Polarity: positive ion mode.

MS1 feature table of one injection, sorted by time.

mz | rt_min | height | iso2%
169.981 | 0.05 | 7.1e0 | -
117.936 | 0.08 | 1.1e1 | -
105.960 | 0.08 | 3.0e0 | -
129.034 | 0.09 | 6.4e0 | -
139.029 | 0.10 | 1.7e1 | -
101.058 | 0.10 | 4.1e0 | -
203.051 | 0.10 | 4.1e0 | -
241.875 | 0.11 | 1.2e1 | -
100.931 | 0.11 | 3.0e0 | -
149.950 | 0.13 | 1.7e1 | -
151.938 | 0.13 | 8.5e0 | -
131.977 | 0.14 | 8.1e0 | -
130.006 | 0.14 | 1.0e1 | -
102.019 | 0.14 | 5.1e0 | -
156.974 | 0.15 | 1.1e1 | -
113.962 | 0.16 | 3.1e1 | -
119.064 | 0.18 | 8.1e0 | -
130.969 | 0.19 | 7.6e1 | -
165.069 | 0.19 | 4.1e0 | -
203.019 | 0.19 | 3.0e0 | -
116.975 | 0.19 | 6.1e0 | -
157.032 | 0.21 | 8.3e0 | -
101.048 | 0.24 | 8.8e0 | -
159.973 | 0.27 | 1.5e1 | -
303.880 | 0.27 | 1.2e1 | -
106.987 | 0.28 | 3.0e0 | -
111.028 | 0.29 | 2.5e1 | -
113.966 | 0.30 | 3.3e1 | -
182.975 | 0.30 | 2.5e1 | -
139.032 | 0.30 | 1.5e1 | -
193.931 | 0.30 | 1.3e1 | -
275.880 | 0.30 | 9.1e0 | -
102.079 | 0.30 | 3.0e0 | -
139.026 | 0.30 | 1.8e1 | -
112.011 | 0.30 | 5.1e0 | -
223.074 | 0.31 | 4.1e0 | -
178.991 | 0.32 | 2.0e0 | -
163.930 | 0.34 | 5.4e0 | -
138.960 | 0.35 | 2.0e0 | -
117.939 | 0.36 | 1.9e1 | -
193.932 | 0.36 | 1.3e1 | -
117.935 | 0.37 | 1.5e1 | -
129.037 | 0.37 | 9.1e0 | -
154.968 | 0.38 | 1.2e1 | -
171.995 | 0.39 | 1.0e1 | -
111.987 | 0.39 | 4.3e0 | -
157.990 | 0.40 | 8.1e0 | -
338.883 | 0.40 | 5.5e0 | -
106.996 | 0.40 | 3.0e0 | -
101.114 | 0.40 | 3.0e0 | -
145.942 | 0.41 | 3.7e1 | -
101.044 | 0.41 | 1.0e1 | -
145.951 | 0.41 | 2.8e1 | -
146.947 | 0.42 | 1.2e1 | -
285.056 | 0.42 | 5.1e0 | -
159.964 | 0.44 | 1.9e1 | -
114.972 | 0.44 | 1.2e1 | -
186.018 | 0.44 | 4.1e0 | -
113.970 | 0.45 | 3.0e1 | -
142.957 | 0.45 | 1.3e1 | -
223.084 | 0.45 | 2.0e0 | -
102.014 | 0.46 | 1.0e1 | -
128.955 | 0.47 | 1.9e1 | -
102.095 | 0.47 | 6.1e0 | -
130.005 | 0.48 | 8.1e0 | -
102.004 | 0.48 | 5.1e0 | -
100.500 | 0.48 | 4.1e0 | -
126.944 | 0.48 | 4.1e0 | -
242.898 | 0.49 | 2.0e0 | -
117.933 | 0.51 | 8.9e0 | -
140.961 | 0.51 | 4.7e0 | -
107.962 | 0.52 | 4.2e0 | -
182.980 | 0.52 | 2.1e1 | -
112.961 | 0.52 | 6.1e0 | -
143.959 | 0.53 | 3.3e1 | -
151.948 | 0.53 | 9.1e0 | -
154.964 | 0.53 | 8.6e0 | -
185.028 | 0.53 | 6.3e0 | -
155.961 | 0.58 | 3.0e0 | -
225.003 | 0.58 | 2.0e0 | -
130.969 | 0.59 | 6.6e1 | -
139.027 | 0.59 | 2.9e1 | -
259.882 | 0.60 | 3.0e0 | -
111.035 | 0.61 | 1.6e1 | -
193.929 | 0.61 | 1.1e1 | -
163.943 | 0.61 | 8.1e0 | -
135.945 | 0.63 | 1.2e1 | -
132.965 | 0.63 | 2.0e0 | -
118.946 | 0.63 | 1.1e1 | -
297.078 | 0.64 | 6.1e0 | -
102.110 | 0.64 | 2.0e0 | -
128.956 | 0.66 | 3.0e1 | -
146.169 | 0.68 | 7.7e1 | -
642.876 | 0.70 | 5.9e1 | -
184.958 | 0.70 | 4.8e1 | -
152.043 | 0.71 | 7.6e1 | -
446.835 | 0.71 | 6.7e1 | -
149.952 | 0.71 | 3.6e1 | -
233.931 | 0.71 | 2.5e1 | -
110.268 | 0.71 | 2.4e1 | -
117.950 | 0.73 | 7.5e1 | -
1000.539 | 0.79 | 9.3e1 | -
214.847 | 0.79 | 7.8e1 | -
703.829 | 0.85 | 1.8e1 | -
222.980 | 0.87 | 3.3e1 | -
118.089 | 0.88 | 6.1e1 | -
249.044 | 0.90 | 6.9e1 | -
448.171 | 0.93 | 6.5e1 | -
265.013 | 0.93 | 5.8e1 | -
279.054 | 0.94 | 6.0e1 | -
133.064 | 0.95 | 4.4e1 | -
157.014 | 0.98 | 7.4e1 | -
518.994 | 1.00 | 3.6e1 | -
843.145 | 1.01 | 5.1e1 | -
210.943 | 1.01 | 3.8e1 | -
1139.215 | 1.02 | 1.8e1 | -
157.016 | 1.03 | 6.7e1 | -
396.042 | 1.03 | 5.4e1 | -
116.076 | 1.03 | 2.1e1 | -
738.202 | 1.07 | 2.5e1 | -
148.067 | 1.07 | 8.1e1 | -
101.051 | 1.08 | 1.0e1 | -
174.899 | 1.09 | 2.2e1 | -
111.024 | 1.09 | 1.5e1 | -
359.945 | 1.10 | 1.6e1 | -
321.970 | 1.11 | 5.7e1 | -
141.966 | 1.11 | 2.5e1 | -
104.113 | 1.12 | 2.9e1 | -
130.967 | 1.12 | 1.4e1 | -
157.018 | 1.13 | 7.3e1 | -
205.959 | 1.13 | 2.9e1 | -
158.966 | 1.13 | 1.8e1 | -
169.019 | 1.14 | 5.6e1 | -
129.014 | 1.14 | 2.4e1 | -
116.065 | 1.14 | 1.1e1 | -
113.025 | 1.15 | 2.6e1 | -
258.117 | 1.16 | 2.6e1 | -
227.021 | 1.17 | 8.4e1 | -
310.089 | 1.17 | 3.2e1 | -
113.957 | 1.17 | 1.5e1 | -
346.049 | 1.18 | 3.3e1 | -
104.109 | 1.18 | 2.6e1 | -
111.029 | 1.18 | 2.2e1 | -
189.036 | 1.19 | 1.3e1 | -
306.000 | 1.22 | 9.3e0 | -
347.010 | 1.23 | 6.6e0 | -
365.107 | 1.28 | 7.9e1 | -
139.036 | 1.29 | 1.8e1 | -
202.948 | 1.30 | 1.2e1 | -
145.047 | 1.30 | 1.0e1 | -
146.096 | 1.31 | 9.0e1 | -
134.046 | 1.31 | 9.4e0 | -
113.030 | 1.32 | 2.2e1 | -
101.023 | 1.32 | 1.2e1 | -
243.974 | 1.33 | 1.1e1 | -
169.017 | 1.34 | 3.5e1 | -
130.052 | 1.34 | 2.1e1 | -
104.106 | 1.34 | 1.1e1 | -
141.966 | 1.37 | 6.3e1 | -
141.961 | 1.38 | 7.5e1 | -
101.049 | 1.40 | 1.1e1 | -
202.944 | 1.41 | 1.8e1 | -
246.984 | 1.45 | 8.3e0 | -
251.068 | 1.45 | 4.8e1 | -
338.077 | 1.45 | 2.1e1 | -
650.983 | 1.48 | 6.1e0 | -
113.024 | 1.49 | 5.7e1 | -
130.047 | 1.49 | 2.3e1 | -
589.899 | 1.51 | 4.6e0 | -
143.032 | 1.51 | 4.7e1 | -
125.025 | 1.51 | 4.3e1 | -
141.022 | 1.51 | 4.2e1 | -
292.954 | 1.51 | 1.2e1 | -
450.978 | 1.52 | 7.3e1 | -
201.955 | 1.52 | 2.9e1 | -
177.041 | 1.52 | 5.1e0 | -
113.028 | 1.53 | 6.0e1 | -
143.037 | 1.53 | 5.1e1 | -
148.067 | 1.53 | 4.4e1 | -
145.057 | 1.53 | 8.1e0 | -
335.940 | 1.54 | 4.9e1 | -
379.950 | 1.54 | 8.1e0 | -
127.036 | 1.54 | 8.1e0 | -
157.017 | 1.55 | 8.3e1 | -
147.035 | 1.55 | 6.3e1 | -
175.028 | 1.56 | 6.4e1 | -
439.990 | 1.56 | 5.6e1 | -
101.042 | 1.56 | 1.0e1 | -
147.079 | 1.57 | 2.0e1 | -
118.087 | 1.58 | 6.0e0 | -
141.965 | 1.60 | 6.0e1 | -
145.942 | 1.60 | 6.1e0 | -
114.973 | 1.61 | 9.6e0 | -
130.966 | 1.62 | 2.9e1 | -
141.011 | 1.62 | 5.7e0 | -
113.962 | 1.65 | 1.5e1 | -
233.961 | 1.65 | 5.1e0 | -
542.114 | 1.66 | 4.1e0 | -
130.052 | 1.67 | 4.0e1 | -
117.021 | 1.67 | 7.1e0 | -
